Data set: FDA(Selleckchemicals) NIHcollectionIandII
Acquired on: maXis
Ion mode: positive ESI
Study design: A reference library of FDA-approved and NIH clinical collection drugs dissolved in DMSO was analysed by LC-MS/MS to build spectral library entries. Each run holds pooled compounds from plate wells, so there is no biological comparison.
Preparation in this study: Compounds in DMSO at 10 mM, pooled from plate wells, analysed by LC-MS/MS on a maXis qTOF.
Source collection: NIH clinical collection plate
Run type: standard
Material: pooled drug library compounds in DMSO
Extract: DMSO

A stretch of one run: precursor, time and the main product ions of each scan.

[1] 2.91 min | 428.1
428.1 / 999; 198.1 / 457; 199.1 / 134; 349.1 / 124; 200.1 / 109; 243.1 / 107; 119.1 / 96; 169.9 / 90; 241.1 / 86; 149.0 / 82; 390.0 / 82; 185.0 / 80; 118.1 / 78; 428.3 / 78; 121.1 / 77; 277.0 / 77; 347.2 / 75; 120.1 / 69; 350.1 / 69

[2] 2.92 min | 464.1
464.1 / 999; 206.0 / 52; 391.0 / 38; 413.2 / 38; 415.5 / 38; 219.1 / 37; 180.1 / 33; 464.2 / 32; 310.6 / 31; 386.2 / 30; 136.9 / 29; 226.9 / 29; 319.2 / 29; 307.2 / 26; 179.1 / 22; 306.2 / 19

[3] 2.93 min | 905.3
464.1 / 999; 465.1 / 235; 466.1 / 122

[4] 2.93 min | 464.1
464.1 / 999; 248.1 / 82; 128.0 / 57; 462.1 / 51; 170.1 / 42; 419.2 / 42; 448.7 / 41; 139.1 / 38; 409.7 / 37; 206.0 / 35; 219.1 / 35; 306.2 / 35; 353.4 / 35; 453.2 / 35; 257.1 / 34; 386.1 / 31; 444.2 / 31; 381.8 / 30; 396.0 / 30; 220.0 / 28; 448.2 / 28; 274.1 / 27

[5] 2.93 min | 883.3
442.1 / 999; 443.2 / 286; 444.1 / 169; 198.1 / 93; 255.1 / 49; 179.1 / 33; 445.2 / 32; 199.1 / 29

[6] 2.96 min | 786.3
345.2 / 999; 149.1 / 301; 327.2 / 218; 346.2 / 204; 328.2 / 80; 150.1 / 80; 347.2 / 54; 179.1 / 46; 121.1 / 31; 345.2 / 23

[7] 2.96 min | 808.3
367.2 / 999; 464.1 / 595; 368.2 / 227; 465.1 / 147; 466.1 / 61; 369.2 / 57; 345.2 / 52; 465.2 / 50; 467.1 / 50; 535.6 / 39; 277.1 / 38; 465.1 / 34; 276.2 / 33; 402.1 / 33; 731.4 / 32; 572.9 / 31; 407.1 / 30; 544.2 / 30; 222.0 / 29; 298.8 / 29; 467.6 / 28; 683.1 / 28

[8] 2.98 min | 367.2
367.2 / 999; 301.1 / 115; 175.4 / 76; 313.9 / 69; 202.0 / 67; 319.5 / 63; 347.1 / 63; 201.1 / 59; 230.1 / 59; 305.2 / 57; 349.2 / 53; 117.7 / 52; 319.1 / 52; 210.0 / 48; 85.9 / 47; 348.1 / 47; 366.9 / 47; 73.4 / 46; 260.9 / 46; 365.2 / 46

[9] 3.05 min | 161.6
161.6 / 999; 139.1 / 202; 113.1 / 177; 145.6 / 106; 145.1 / 61; 140.0 / 59; 144.6 / 41; 81.8 / 38; 140.0 / 37; 146.1 / 37; 159.0 / 37; 127.1 / 36; 151.1 / 36; 109.5 / 35; 110.2 / 34; 154.3 / 32; 161.5 / 32; 74.9 / 31; 137.6 / 31; 46.6 / 30; 136.0 / 30; 148.6 / 30

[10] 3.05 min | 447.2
447.2 / 999; 447.1 / 187; 370.9 / 103; 331.0 / 100; 108.1 / 89; 161.6 / 89; 167.1 / 87; 224.1 / 87; 348.2 / 87; 254.1 / 85; 123.1 / 83; 300.1 / 83; 231.1 / 80; 291.1 / 80; 368.0 / 80; 84.1 / 78; 216.1 / 74; 292.0 / 72; 380.2 / 72; 444.2 / 72; 447.4 / 72; 67.7 / 71

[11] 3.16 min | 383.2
383.2 / 999; 253.1 / 309; 279.1 / 187; 210.0 / 150; 221.1 / 116; 381.2 / 76; 254.1 / 72; 222.1 / 66; 247.1 / 64; 367.7 / 60; 197.0 / 56; 290.5 / 55; 357.2 / 55; 110.0 / 52; 248.1 / 52; 158.9 / 49; 195.3 / 48; 239.1 / 48; 236.1 / 47; 184.2 / 45; 237.2 / 45; 255.1 / 45

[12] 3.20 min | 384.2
384.2 / 999; 253.1 / 392; 279.1 / 230; 221.1 / 101; 306.9 / 96; 247.1 / 94; 354.5 / 94; 371.4 / 92; 222.1 / 89; 248.1 / 85; 330.7 / 84; 325.0 / 82; 362.9 / 82; 305.2 / 75; 237.0 / 74; 101.0 / 70; 181.0 / 70; 288.4 / 70; 301.2 / 70; 337.2 / 69; 249.1 / 67; 254.1 / 67
